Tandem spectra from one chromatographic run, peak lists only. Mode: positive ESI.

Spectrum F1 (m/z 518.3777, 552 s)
(249.0694 46);
(305.1308 217);
(306.1327 37);
(361.1942 999);
(362.1964 232);
(417.2569 501);
(418.2606 177);
(451.3793 59);
(473.3203 259);
(474.3217 77)

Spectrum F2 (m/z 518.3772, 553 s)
(249.0677 50);
(305.1329 248);
(361.1947 999);
(362.1978 201);
(417.2565 524);
(418.2601 132);
(451.3798 33);
(473.3192 260);
(474.3234 74)

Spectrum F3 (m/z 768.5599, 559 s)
(86.0975 41);
(146.9822 102);
(184.0742 999);
(185.0782 51);
(226.9541 41);
(625.5266 59);
(627.5353 273);
(628.5427 132);
(629.5460 70);
(707.4998 69);
(708.5036 40);
(709.5161 82);
(710.5244 63);
(766.5654 77)

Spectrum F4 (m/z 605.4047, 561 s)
(104.1076 346);
(184.0743 999);
(258.1141 95);
(590.4511 48);
(602.4705 156);
(603.4340 56);
(605.4030 411)

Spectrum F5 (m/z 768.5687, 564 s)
(146.9830 170);
(164.0093 40);
(184.0749 999);
(185.0775 53);
(226.9518 63);
(563.5393 38);
(625.5129 38);
(627.5358 412);
(628.5396 191);
(629.5397 41);
(707.5095 62);
(709.5159 140);
(710.5153 36);
(766.5746 74)

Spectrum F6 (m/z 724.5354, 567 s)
(146.9835 244);
(184.0751 999);
(185.0779 140);
(337.2778 151);
(339.2897 162);
(361.2752 329);
(362.2773 98);
(540.4775 248);
(545.4600 160);
(664.4714 374);
(669.4417 115);
(703.1332 96);
(722.4683 102);
(724.5385 155)

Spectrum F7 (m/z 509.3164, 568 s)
(508.5812 123);
(509.3165 999)

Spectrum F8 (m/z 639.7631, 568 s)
(255.2345 164);
(281.2467 74);
(283.2632 173);
(284.2683 52);
(311.2950 85);
(639.7620 999)

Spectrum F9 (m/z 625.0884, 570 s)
(477.9915 46);
(540.0070 111);
(558.0167 39);
(622.0308 999);
(623.0345 169)

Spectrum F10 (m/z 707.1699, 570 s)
(184.0747 999);
(185.0772 67);
(311.2966 58);
(355.0710 39);
(356.0750 49);
(357.0682 52);
(373.1041 37);
(563.5392 57);
(564.5427 51);
(703.4661 75);
(703.8026 72);
(704.1407 39);
(705.5234 37);
(707.1707 283)

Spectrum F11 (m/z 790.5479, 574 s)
(164.0088 106);
(184.0745 999);
(185.0789 82);
(603.5380 88);
(605.5521 98);
(649.5164 118);
(650.5179 59);
(651.5378 76);
(747.4997 63);
(786.5419 160);
(787.0457 425);
(787.5492 299);
(788.0435 109);
(790.5406 108)

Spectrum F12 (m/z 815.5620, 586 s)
(146.9851 96);
(164.0092 40);
(184.0746 999);
(185.0770 124);
(207.9989 155);
(627.5355 85);
(628.5407 67);
(629.5393 41);
(812.5245 422);
(813.5267 297);
(815.5679 975)

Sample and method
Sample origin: Mus musculus
Acquired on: impact
Preparation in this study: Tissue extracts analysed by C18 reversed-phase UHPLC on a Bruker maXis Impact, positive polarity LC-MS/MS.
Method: C18 RP-UHPLC positive maXis Impact
Treatment: Candida colonization
Material: cervix
MassIVE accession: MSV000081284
